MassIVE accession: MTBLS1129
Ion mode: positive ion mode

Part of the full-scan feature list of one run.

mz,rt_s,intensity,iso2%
141.000,91,2.4e4,-
214.090,92,7.2e4,-
110.008,92,3.2e4,-
236.070,94,3.3e4,-
173.078,99,9.5e4,1
143.998,103,1.2e5,-
128.019,104,2.3e4,-
188.066,106,1.3e5,1
137.045,108,2.8e4,-
261.630,111,3.3e4,-
309.665,111,3.0e4,-
120.082,114,2.7e6,-
166.086,114,5.4e5,1
103.055,114,5.1e5,-
95.050,114,6.2e4,-
250.038,114,5.8e4,-
118.065,114,5.0e4,-
120.336,114,4.7e4,-
149.060,114,3.6e4,-
369.111,114,3.5e4,-
102.046,114,2.6e4,-
91.054,114,2.4e4,-
461.729,116,2.2e4,-
461.479,116,2.2e4,-
367.149,116,5.8e4,-
320.096,116,3.0e4,-
84.959,121,9.9e5,-
214.919,121,9.8e5,-
186.924,121,1.9e5,-
232.929,121,9.5e4,-
298.044,121,8.3e4,-
241.980,121,4.0e4,-
88.952,121,2.9e4,-
315.678,122,1.1e5,-
430.230,122,3.2e4,-
427.221,122,2.9e4,-
172.073,126,1.9e6,1
128.047,126,5.3e5,-
172.309,126,3.9e4,-
510.254,126,2.6e4,-
217.255,127,3.7e4,-
230.141,128,1.0e5,-
506.464,130,1.2e5,-
506.262,130,8.5e4,-
506.663,130,8.1e4,-
632.826,130,6.5e4,-
632.572,130,4.5e4,-
506.865,130,3.8e4,-
422.220,130,3.6e4,-
422.052,130,2.7e4,-
297.170,133,7.3e4,-
365.213,134,1.7e6,-
517.260,134,2.4e5,3
384.186,134,1.4e5,-
729.412,134,1.2e5,6
630.346,134,7.7e4,5
430.705,134,7.1e4,-
256.459,134,6.4e4,-
356.205,134,4.3e4,-
365.557,134,2.9e4,-
213.160,134,2.8e4,-
376.198,134,2.2e4,-
430.229,134,2.2e4,-
302.195,134,4.2e4,-
621.757,135,5.1e4,-
610.769,135,2.4e4,-
588.787,135,2.4e4,-
266.648,136,2.9e4,-
391.227,136,2.3e4,-
476.759,136,6.7e4,-
318.177,136,5.4e4,-
309.694,136,2.3e4,-
308.197,137,7.1e4,-
340.686,138,3.7e4,-
261.133,138,9.3e4,-
142.976,139,2.5e4,-
401.250,139,2.2e4,-
148.113,140,1.1e5,-
243.184,140,2.6e4,-
188.071,140,1.6e6,1
146.060,140,2.4e5,-
144.081,140,1.3e5,-
118.065,140,1.2e5,-
205.097,140,6.5e4,-
170.060,140,4.9e4,-
485.360,140,3.9e4,5
159.091,140,3.4e4,-
143.074,140,3.1e4,-
132.081,140,3.1e4,-
188.318,140,3.0e4,-
115.055,140,3.0e4,105
289.049,140,2.1e4,-
708.358,142,5.4e4,-
566.893,142,4.1e4,-
708.107,142,3.4e4,-
566.689,142,3.0e4,-
590.311,142,2.1e4,-
567.089,142,3.3e4,-
143.996,143,6.0e4,-
261.147,145,3.6e4,-
